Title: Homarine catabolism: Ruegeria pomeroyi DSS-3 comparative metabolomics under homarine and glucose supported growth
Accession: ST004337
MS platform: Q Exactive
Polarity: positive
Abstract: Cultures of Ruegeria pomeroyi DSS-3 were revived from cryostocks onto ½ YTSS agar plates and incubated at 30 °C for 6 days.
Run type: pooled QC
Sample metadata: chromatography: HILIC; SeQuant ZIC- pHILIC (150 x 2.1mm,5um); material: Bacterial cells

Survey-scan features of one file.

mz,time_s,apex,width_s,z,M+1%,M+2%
112.0621,1236,6.9e4,15,-,-,-
70.0659,1236,6.1e4,15,-,-,-
141.1135,1236,5.9e4,103,-,-,-
229.0912,1236,3.6e4,19,-,-,-
165.0675,1236,2.9e4,23,-,-,-
120.0559,1236,2.4e4,11,-,-,-
75.0763,1236,1.8e4,28,-,-,-
156.9907,1236,1.6e4,9,-,-,-
163.0329,1236,1.6e4,21,-,-,-
100.0762,1237,1.2e5,26,-,-,-
61.0422,1237,3.1e4,51,-,-,-
138.1054,1238,5.9e4,11,-,-,-
167.1035,1238,5.1e4,28,-,-,-
264.1007,1238,1.7e4,17,-,-,-
207.1093,1239,9.6e4,20,-,-,-
112.1124,1239,4.7e4,671,-,-,-
122.0847,1239,4.7e4,27,-,-,-
197.1010,1239,1.8e4,23,-,-,-
440.9060,1239,1.5e4,18,-,-,-
186.1334,1240,1.9e4,21,-,-,-
150.1026,1240,1.8e4,42,-,-,-
344.8920,1240,1.7e4,30,-,-,-
412.8894,1240,1.5e4,61,-,-,-
64.0165,1241,1.2e5,17,-,-,-
136.1122,1241,8.6e4,141,1,15,-
123.0807,1241,2.7e4,142,-,-,-
176.1160,1241,2.2e4,30,-,-,-
124.0759,1241,2.1e4,9,-,-,-
105.0427,1242,4.0e4,11,-,-,-
187.1314,1242,3.4e4,28,-,-,-
229.1172,1243,2.3e4,21,-,-,-
122.5473,1243,2.2e4,22,-,-,-
61.0485,1244,1.5e5,93,-,-,-
304.8995,1244,1.6e4,143,-,-,-
286.0826,1244,1.5e4,15,-,-,-
123.0555,1245,3.9e4,80,-,-,-
114.0553,1245,1.6e4,105,-,-,-
100.0762,1246,1.1e5,46,1,7,-
92.0374,1247,1.7e5,97,-,-,-
500.8900,1247,1.8e4,31,-,-,-
